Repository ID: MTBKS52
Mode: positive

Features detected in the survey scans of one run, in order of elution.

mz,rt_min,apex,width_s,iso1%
1797.324,3.82,1.4e1,2,-
678.061,3.83,1.2e1,4,-
407.163,3.85,2.7e1,4,-
615.157,3.86,2.1e1,5,-
608.592,3.86,4.2e1,4,-
338.547,3.86,3.3e1,5,-
1794.292,3.86,1.4e1,5,-
597.132,3.87,5.4e1,3,-
580.658,3.87,3.4e1,5,-
600.621,3.87,1.7e1,5,-
1743.443,3.88,3.3e1,3,-
461.098,3.88,2.3e1,4,-
341.137,3.89,3.3e1,3,-
359.218,3.89,1.8e1,4,-
548.131,3.90,5.2e1,3,-
618.057,3.91,3.0e1,2,-
637.131,3.92,2.2e1,3,-
169.048,3.92,2.2e1,3,-
611.731,3.94,7.0e1,3,-
627.155,3.94,5.5e1,4,-
515.137,3.94,5.3e1,3,-
1245.258,3.94,4.1e1,3,-
333.038,3.94,2.5e1,4,-
448.093,3.94,2.3e1,2,-
627.142,3.95,5.7e1,6,-
1273.202,3.95,1.7e1,2,-
659.138,3.97,1.8e1,4,-
787.200,3.97,3.8e1,2,-
102.090,3.97,1.5e1,3,-
640.263,3.98,5.8e1,4,-
552.293,3.98,3.3e1,2,-
128.953,3.99,3.1e1,9,-
111.018,3.99,2.6e1,6,-
580.125,4.00,1.7e1,3,-
186.957,4.01,2.3e1,15,-
635.287,4.01,1.6e1,4,-
102.011,4.01,1.3e1,12,-
765.855,4.02,1.8e1,3,-
191.139,4.02,3.6e1,2,-
263.140,4.02,3.6e1,4,-
158.002,4.02,2.4e1,7,-
209.153,4.03,5.9e1,3,-
141.960,4.03,4.3e1,10,-
112.018,4.03,1.2e1,8,-
403.255,4.04,3.0e1,3,-
561.021,4.05,3.1e1,3,-
437.209,4.05,1.9e1,5,-
451.120,4.07,4.5e1,3,-
619.058,4.07,3.7e1,3,-
593.126,4.07,2.5e1,5,-
433.110,4.08,4.9e1,3,-
665.067,4.08,3.1e1,4,-
115.962,4.08,1.3e1,4,-
677.126,4.10,6.9e1,2,-
436.013,4.10,3.9e1,3,-
422.060,4.10,2.1e1,3,-
141.961,4.11,2.8e1,4,-
593.257,4.11,1.3e1,3,-
610.258,4.12,6.1e1,8,-
151.037,4.14,5.3e1,4,-
447.092,4.14,5.3e1,2,-
159.099,4.14,4.8e1,3,-
883.927,4.14,2.0e1,3,-
584.107,4.16,2.1e1,4,-
603.103,4.17,4.5e1,4,-
445.111,4.17,3.0e1,2,-
141.055,4.17,1.7e1,3,-
1168.240,4.17,1.5e1,2,-
1695.434,4.18,5.8e1,2,-
565.706,4.18,5.1e1,2,-
1151.265,4.18,4.5e1,4,55
591.591,4.18,4.1e1,3,-
310.031,4.18,2.5e1,4,-
618.051,4.19,6.3e1,4,-
664.064,4.19,4.3e1,4,64
330.548,4.19,3.6e1,4,-
708.058,4.19,1.6e1,3,-
181.048,4.21,4.1e1,4,-
373.240,4.21,2.7e1,2,-
634.218,4.22,3.9e1,3,-
111.020,4.23,2.6e1,16,-
757.205,4.24,5.7e1,4,54
113.963,4.24,3.9e1,11,-
341.136,4.28,1.9e1,4,-
1839.373,4.29,2.0e1,3,-
1189.308,4.30,7.0e1,3,-
650.085,4.30,5.2e1,5,-
633.115,4.30,5.0e1,2,-
1783.447,4.30,6.8e1,3,-
1211.292,4.30,5.7e1,3,-
533.166,4.30,1.8e1,2,-
651.074,4.31,4.3e1,4,-
636.236,4.32,4.4e1,4,-
666.199,4.32,2.4e1,3,-
102.090,4.32,1.3e1,20,-
279.167,4.33,6.5e1,3,-
577.149,4.34,6.5e1,2,-
578.164,4.34,1.3e1,3,-
128.947,4.35,3.1e1,3,-
111.019,4.35,2.9e1,6,-
112.017,4.35,1.2e1,4,-
778.351,4.35,1.6e1,3,-
113.965,4.36,5.6e1,8,-
102.011,4.36,1.7e1,4,-
579.160,4.37,2.8e1,2,-
158.003,4.37,2.8e1,8,-
105.031,4.39,6.0e1,3,-
519.220,4.39,2.0e1,2,-
536.224,4.40,6.2e1,4,-
812.113,4.40,2.8e1,2,-
664.085,4.41,2.0e1,5,-
771.195,4.41,2.8e1,3,-
1381.333,4.42,4.6e1,3,-
373.241,4.42,3.7e1,3,-
841.105,4.42,3.3e1,5,-
648.155,4.42,2.3e1,5,-
1249.330,4.43,6.5e1,2,-
1271.289,4.43,2.8e1,3,-
1466.255,4.43,2.1e1,3,-
768.057,4.43,1.6e1,5,-
630.208,4.44,5.0e1,3,-
663.122,4.44,4.5e1,4,-
801.171,4.44,3.7e1,4,-
1305.246,4.44,3.6e1,3,-
682.146,4.44,3.6e1,3,-
340.051,4.44,2.5e1,5,-
302.205,4.44,1.3e1,4,-
647.151,4.45,7.0e1,3,-
649.118,4.45,2.9e1,5,-
1464.292,4.45,2.5e1,3,-
235.177,4.46,3.2e1,2,-
804.076,4.46,2.0e1,3,125
209.079,4.46,1.5e1,7,-
737.066,4.49,6.8e1,5,-
737.412,4.49,5.1e1,3,-
128.950,4.49,3.6e1,6,-
577.151,4.49,3.2e1,4,-
496.215,4.50,6.0e1,3,-
612.150,4.50,1.8e1,2,-
235.181,4.51,3.7e1,4,-
374.229,4.52,5.9e1,3,-
536.218,4.52,5.7e1,6,-
611.155,4.52,5.0e1,12,-
130.965,4.52,4.1e1,17,-
772.194,4.52,3.3e1,3,-
157.997,4.52,2.1e1,3,-
127.041,4.52,1.5e1,3,-
141.959,4.53,4.2e1,9,-
173.134,4.53,2.1e1,3,-
682.131,4.54,5.6e1,5,-
110.016,4.54,1.2e1,7,-
593.153,4.56,4.4e1,6,-
154.994,4.56,1.3e1,8,-
496.215,4.57,4.9e1,4,-
112.012,4.57,1.3e1,5,-
632.321,4.58,2.7e1,3,-
111.983,4.58,1.6e1,3,-
609.173,4.59,7.0e1,4,36
758.189,4.59,6.2e1,4,-
462.262,4.60,3.3e1,3,-
158.001,4.60,3.3e1,19,-
344.250,4.60,2.7e1,4,-
157.132,4.60,1.8e1,4,-
171.108,4.60,1.3e1,3,-
577.155,4.61,3.7e1,5,-
356.222,4.61,2.5e1,4,-
788.186,4.62,5.8e1,3,-
130.968,4.62,4.6e1,14,-
102.013,4.62,1.4e1,6,-
370.242,4.63,6.2e1,4,-
489.243,4.63,1.8e1,4,-
130.011,4.63,1.6e1,3,-
233.074,4.65,3.8e1,3,-
565.160,4.65,2.1e1,4,-
137.059,4.66,4.9e1,3,-
554.221,4.66,1.9e1,4,-
626.173,4.67,2.9e1,4,-
531.244,4.67,1.4e1,2,-
175.080,4.67,1.3e1,3,-
577.148,4.68,6.3e1,18,-
569.210,4.68,1.5e1,5,-
318.175,4.70,2.6e1,3,-
287.127,4.70,2.6e1,2,-
578.154,4.70,2.4e1,4,-
165.054,4.71,2.7e1,4,-
145.927,4.71,1.5e1,3,-
112.015,4.72,1.6e1,10,-
130.003,4.72,1.2e1,4,-
856.487,4.73,1.7e1,4,-
110.020,4.73,1.2e1,7,-
736.392,4.74,2.6e1,6,-
596.164,4.74,3.4e1,12,-
831.231,4.74,3.2e1,4,-
866.456,4.75,1.8e1,3,-
113.965,4.76,5.4e1,21,-
111.018,4.76,3.8e1,23,-
141.962,4.76,3.4e1,8,-
344.246,4.78,2.8e1,5,-
802.233,4.79,3.4e1,2,-
100.507,4.79,1.2e1,7,-
787.198,4.81,1.7e1,6,-
102.012,4.83,1.3e1,6,-
758.012,4.84,5.3e1,2,133
823.189,4.85,5.7e1,3,-
679.093,4.85,2.3e1,3,-
147.044,4.86,5.5e1,4,-
1571.408,4.86,5.0e1,3,80
209.151,4.86,3.6e1,3,-
678.084,4.86,2.7e1,4,-
813.654,4.86,2.1e1,3,-
815.172,4.86,2.1e1,4,-
1574.412,4.86,1.8e1,3,-
1512.410,4.87,3.1e1,3,-
782.650,4.87,2.6e1,3,-
763.179,4.87,2.5e1,3,-
380.209,4.87,1.3e1,3,-
1541.395,4.88,7.0e1,3,77
1263.317,4.88,6.2e1,3,-
795.108,4.88,5.5e1,2,-
827.122,4.88,3.7e1,3,-
177.054,4.89,5.7e1,5,-
770.177,4.89,5.6e1,3,-
1594.315,4.89,5.1e1,3,-
414.055,4.89,1.8e1,4,-
1563.322,4.89,1.6e1,3,-
793.190,4.90,5.6e1,5,-
413.060,4.90,4.2e1,5,-
797.650,4.90,3.9e1,4,87
648.073,4.90,3.4e1,5,-
414.065,4.90,2.3e1,4,-
783.141,4.90,2.2e1,5,-
729.494,4.90,1.9e1,5,-
433.108,4.90,1.8e1,5,-
946.279,4.92,1.8e1,4,-
509.124,4.93,7.1e1,3,-
625.174,4.93,4.3e1,4,-
348.080,4.93,3.3e1,3,-
677.184,4.96,4.1e1,5,-
207.068,4.96,5.6e1,3,-
158.002,4.96,2.4e1,8,-
314.278,4.97,4.1e1,4,-
579.155,4.97,3.6e1,4,-
182.191,4.98,6.7e1,3,-
802.208,4.98,3.6e1,3,-
112.015,4.98,1.6e1,5,-
355.116,4.99,5.1e1,4,-
671.180,5.00,6.5e1,6,-
596.156,5.00,3.0e1,7,-
578.137,5.01,3.1e1,6,-
130.009,5.01,1.6e1,7,-
819.724,5.03,1.9e1,2,-
594.263,5.04,5.5e1,14,-
209.149,5.04,3.9e1,4,-
534.199,5.05,2.4e1,3,-
115.970,5.06,2.0e1,4,-
596.273,5.07,3.4e1,3,-
111.984,5.08,2.1e1,6,-
559.151,5.09,2.3e1,4,-
307.100,5.11,6.9e1,3,-
470.257,5.11,4.3e1,4,-
158.001,5.11,3.7e1,8,-
425.198,5.11,3.4e1,4,-
112.017,5.11,1.7e1,14,-
463.155,5.12,4.0e1,3,-
115.963,5.12,1.3e1,3,-
378.237,5.12,1.9e1,3,-
552.249,5.14,5.7e1,3,25
141.961,5.14,4.5e1,4,-
130.967,5.16,5.3e1,27,-
588.312,5.17,6.5e1,2,-
113.964,5.19,5.3e1,30,-
158.004,5.19,2.7e1,3,-
451.135,5.21,1.5e1,4,-
357.127,5.23,4.9e1,3,-
141.958,5.23,4.2e1,4,-
111.018,5.23,4.1e1,26,-
186.955,5.23,3.3e1,8,-
115.968,5.23,1.4e1,6,-
102.013,5.24,1.8e1,3,-
112.013,5.24,1.7e1,7,-
354.091,5.25,6.1e1,5,-
105.033,5.25,3.6e1,3,-
123.043,5.25,3.1e1,3,-
169.976,5.26,1.4e1,8,-
891.166,5.28,5.5e1,3,-
538.257,5.28,2.6e1,2,-
111.982,5.28,1.6e1,12,-
741.228,5.28,1.6e1,6,-
496.130,5.29,7.0e1,5,-
1041.168,5.30,3.3e1,3,-
636.044,5.30,1.7e1,3,-
983.219,5.30,1.2e1,4,-
592.044,5.31,6.1e1,5,28
525.123,5.31,5.3e1,4,-
757.193,5.32,3.7e1,3,-
546.040,5.32,2.0e1,3,-
1042.154,5.32,1.6e1,5,-
955.221,5.33,5.6e1,2,-
948.797,5.33,1.5e1,3,-
469.043,5.34,2.5e1,6,-
845.201,5.34,5.9e1,4,-
266.060,5.36,2.4e1,3,-
195.136,5.37,7.0e1,3,-
186.955,5.37,3.3e1,8,-
159.108,5.37,1.5e1,3,-
158.005,5.39,3.1e1,6,-
836.257,5.41,2.2e1,3,-
130.967,5.42,6.0e1,33,-
520.224,5.42,5.6e1,7,-
449.097,5.42,1.3e1,4,-
112.016,5.43,2.3e1,9,-
111.018,5.44,4.8e1,15,-
102.011,5.44,1.6e1,10,-
110.017,5.47,1.7e1,26,-
158.000,5.49,3.4e1,10,-
175.141,5.50,3.1e1,6,-
111.981,5.51,1.8e1,4,-
964.251,5.52,1.6e1,4,-
331.080,5.53,6.3e1,3,-
771.203,5.53,4.5e1,4,-
655.163,5.53,2.1e1,3,-
112.960,5.53,1.3e1,8,-
625.158,5.53,1.2e1,3,-
759.203,5.54,6.8e1,4,-
775.178,5.54,1.8e1,4,-
790.136,5.54,1.7e1,3,-
491.122,5.55,3.9e1,3,-
653.177,5.55,1.8e1,3,-
671.196,5.56,3.7e1,6,-
115.962,5.56,1.5e1,6,-
715.188,5.56,5.2e1,7,-
285.175,5.56,2.6e1,4,-
141.959,5.57,5.2e1,36,-
112.012,5.57,2.1e1,10,-
772.199,5.57,1.5e1,8,-
835.262,5.58,3.8e1,3,-
113.964,5.61,5.4e1,11,-
497.200,5.61,3.8e1,3,-
130.008,5.61,1.3e1,6,-
102.012,5.62,1.7e1,24,-
186.956,5.64,3.6e1,14,-
115.963,5.64,1.7e1,3,-
661.207,5.65,1.6e1,4,-
128.951,5.67,4.9e1,56,-
177.050,5.67,1.7e1,3,-
158.000,5.68,2.4e1,4,-
112.016,5.69,2.0e1,20,-
111.977,5.69,1.5e1,6,-
100.507,5.71,1.3e1,4,-
494.102,5.72,1.3e1,4,-
773.236,5.73,4.1e1,2,-
111.984,5.75,2.0e1,5,-
285.172,5.75,1.8e1,5,-
128.949,5.76,4.6e1,7,-
456.239,5.77,2.1e1,4,-
253.135,5.78,1.8e1,3,-
130.007,5.78,1.5e1,4,-
613.298,5.80,2.8e1,3,-
451.257,5.80,2.7e1,3,-
719.208,5.84,3.4e1,3,-
1429.011,5.84,2.8e1,3,-
468.230,5.84,1.8e1,3,-
157.999,5.86,2.4e1,6,-
1310.853,5.87,1.4e1,5,-
227.025,5.88,2.8e1,4,-
100.508,5.88,1.2e1,7,-
128.951,5.90,3.9e1,8,-
775.188,5.90,3.3e1,5,-
1548.261,5.90,1.6e1,4,-
121.027,5.91,3.1e1,4,-
237.955,5.92,5.3e1,4,-
139.037,5.93,6.1e1,4,-
1465.573,5.93,3.2e1,4,-
341.141,5.94,3.1e1,4,-
359.152,5.94,1.3e1,3,-
158.003,5.97,3.1e1,14,-
687.187,5.99,4.1e1,3,-
211.129,6.01,4.8e1,4,-
141.960,6.04,5.2e1,17,-
130.965,6.05,5.3e1,18,-
128.949,6.06,4.6e1,6,-
130.008,6.06,1.4e1,16,-
775.197,6.07,4.7e1,4,-
154.985,6.07,1.7e1,5,-
112.956,6.07,1.3e1,7,-
599.106,6.08,1.3e1,3,-
115.967,6.09,1.8e1,9,-
331.075,6.11,2.4e1,4,-
761.179,6.11,3.3e1,3,33
331.087,6.11,2.8e1,4,-
154.994,6.11,1.6e1,3,-
671.188,6.13,3.1e1,4,-
111.519,6.13,1.2e1,5,-
186.956,6.16,4.5e1,29,-
102.018,6.16,1.5e1,5,-
156.971,6.18,1.3e1,4,-
779.232,6.20,1.5e1,5,-
115.964,6.22,1.9e1,6,-
111.983,6.23,1.9e1,4,-
557.162,6.25,6.4e1,4,-
